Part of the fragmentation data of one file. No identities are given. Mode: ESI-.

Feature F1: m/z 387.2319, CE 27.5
over 50%: 59.013 | 15 to 50%: 71.013, 89.023, 101.023, 113.024, 207.974, 225.152 | 4 to 15%: 104.082

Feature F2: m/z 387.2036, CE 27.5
over 50%: 71.013, 101.023, 161.045 | 15 to 50%: 59.013, 73.028, 85.028, 113.024, 225.150 | 4 to 15%: 57.033, 71.049, 83.013, 89.023, 95.013, 99.008, 123.081, 125.024, 136.052, 137.096, 143.034, 151.039, 151.112, 153.092, 159.029, 163.113, 181.123, 195.139, 207.139, 387.203

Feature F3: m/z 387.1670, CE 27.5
over 50%: 59.013, 387.167 | 15 to 50%: 96.959, 96.969 | 4 to 15%: 71.013, 78.958, 89.023, 101.023, 113.024, 119.034, 163.113, 207.103, 289.073 | up to 4%: 85.028, 98.024, 125.024, 137.024

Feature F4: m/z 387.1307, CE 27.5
over 50%: 387.131 | 15 to 50%: 71.013, 123.008, 169.014 | 4 to 15%: 59.013, 73.028, 85.029, 89.023, 101.023, 113.024, 125.024, 139.003, 140.011, 151.003, 161.045, 168.006 | up to 4%: 72.992, 83.013, 87.008, 95.013, 97.029, 99.008, 107.013, 111.008, 119.034, 136.987, 141.019, 225.150

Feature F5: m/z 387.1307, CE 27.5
over 50%: 387.130 | 15 to 50%: 59.013, 71.013, 89.023, 101.023, 123.008, 169.014, 225.150 | 4 to 15%: 57.033, 73.028, 85.028, 113.024, 119.034, 125.024, 139.003, 151.003, 161.046, 168.006, 197.155 | up to 4%: 83.013, 95.013, 99.008, 111.008, 137.097, 140.011, 141.019, 195.139, 207.139

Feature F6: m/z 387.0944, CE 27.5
over 50%: 387.094 | 15 to 50%: 123.008, 125.024, 151.003, 169.014 | 4 to 15%: 71.013, 85.028, 101.024, 139.003, 168.006 | up to 4%: 59.013, 73.028, 87.008, 95.013, 107.013, 111.008, 113.024, 140.011, 141.019, 170.017, 191.055, 313.057

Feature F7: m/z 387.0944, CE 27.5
over 50%: 125.024, 173.045 | 15 to 50%: 61.987, 93.034, 151.040, 191.056, 225.077 | 4 to 15%: 57.033, 59.013, 71.013, 83.013, 85.028, 96.959, 107.049, 108.021, 109.029, 121.029, 123.044, 133.029, 135.045, 137.024, 149.024, 225.043, 387.093

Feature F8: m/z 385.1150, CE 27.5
over 50%: 267.073 | 15 to 50%: 59.013, 71.013, 75.008, 85.028, 91.054, 113.024, 249.062, 385.115 | 4 to 15%: 72.992, 87.008, 89.023, 95.013, 99.008, 135.045, 179.107, 268.076

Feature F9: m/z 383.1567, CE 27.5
over 50%: 161.081 | 15 to 50%: 59.013, 89.023 | 4 to 15%: 71.013, 99.044, 101.024, 101.060, 113.023, 115.039, 115.075, 117.055, 119.034, 161.045, 179.056

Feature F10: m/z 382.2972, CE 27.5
over 50%: 59.013

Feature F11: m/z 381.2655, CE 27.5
over 50%: 59.013 | 15 to 50%: 217.003 | 4 to 15%: 174.992

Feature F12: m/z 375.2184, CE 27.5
over 50%: 59.013 | 4 to 15%: 217.003

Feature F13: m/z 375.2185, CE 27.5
over 50%: 59.013, 315.197 | 15 to 50%: 217.003 | 4 to 15%: 174.993, 316.200

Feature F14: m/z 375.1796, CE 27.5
over 50%: 221.155, 236.106, 293.177 | 15 to 50%: 59.013, 220.147 | 4 to 15%: 71.013, 174.993, 177.092, 192.115, 217.003, 222.158, 237.110, 294.179, 318.095, 375.179

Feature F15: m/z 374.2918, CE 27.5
over 50%: 59.013 | 4 to 15%: 217.003

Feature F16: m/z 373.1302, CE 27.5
over 50%: 125.024, 137.024 | 15 to 50%: 145.029, 150.032, 235.098, 271.062 | 4 to 15%: 57.033, 59.013, 83.013, 101.060, 109.029, 149.024, 159.045, 161.060, 185.060, 187.040, 203.071, 223.098, 253.051, 289.072, 373.130

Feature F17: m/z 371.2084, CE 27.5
over 50%: 59.013, 71.013, 101.023, 161.045, 371.208 | 15 to 50%: 73.028, 83.013, 85.028, 89.023, 113.024 | 4 to 15%: 55.018, 57.033, 72.992, 87.008, 95.013, 99.008, 119.034, 143.034, 159.029, 209.155

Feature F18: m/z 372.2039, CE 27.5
over 50%: 61.987 | 15 to 50%: 59.013

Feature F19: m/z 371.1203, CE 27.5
over 50%: 191.056 | 4 to 15%: 69.896, 371.120

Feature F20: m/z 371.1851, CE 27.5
over 50%: 59.013 | 15 to 50%: 71.013, 101.023, 113.024, 371.188 | 4 to 15%: 61.987, 68.949, 73.028, 85.028, 89.023, 121.971, 124.015, 161.045, 169.014, 171.102, 176.011, 185.118, 341.234

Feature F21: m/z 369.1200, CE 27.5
over 50%: 69.033, 185.009 | 15 to 50%: 97.028, 99.008, 369.119 | 4 to 15%: 59.013, 125.024, 141.019, 169.014

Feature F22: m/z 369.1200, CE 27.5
over 50%: 59.013, 147.045 | 4 to 15%: 148.048

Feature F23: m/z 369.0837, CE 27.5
over 50%: 85.028 | 15 to 50%: 57.033, 111.008, 129.019, 205.035, 223.046 | 4 to 15%: 71.013, 83.013, 119.050, 163.040

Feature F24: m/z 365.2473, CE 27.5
over 50%: 59.013, 70.975, 70.979 | 15 to 50%: 51.957, 110.022, 113.102, 197.815, 212.052

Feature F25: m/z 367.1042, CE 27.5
over 50%: 155.107, 199.097 | 15 to 50%: 97.029 | 4 to 15%: 59.013, 137.096, 156.111, 200.101, 367.104

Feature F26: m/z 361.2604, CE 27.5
over 50%: 59.013

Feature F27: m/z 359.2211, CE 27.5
over 50%: 277.218 | 15 to 50%: 59.013, 359.221 | 4 to 15%: 278.221

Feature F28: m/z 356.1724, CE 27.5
over 50%: 61.987

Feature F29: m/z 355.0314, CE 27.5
over 50%: 69.898, 193.014, 337.021 | 15 to 50%: 133.065, 138.032, 145.029, 149.024, 151.039, 159.044, 163.039, 164.047, 177.056, 179.071, 190.027, 205.050, 249.040 | 4 to 15%: 59.013, 121.029, 121.065, 135.044, 149.060, 161.060, 162.031, 184.976, 187.040, 204.043, 355.034

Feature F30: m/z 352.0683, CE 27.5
over 50%: 61.987

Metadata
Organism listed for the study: Vernicia fordii
Instrument: Q Exactive
Title: Reference metabolome of Vernicia fordii, several tissues, redundant spectra removed
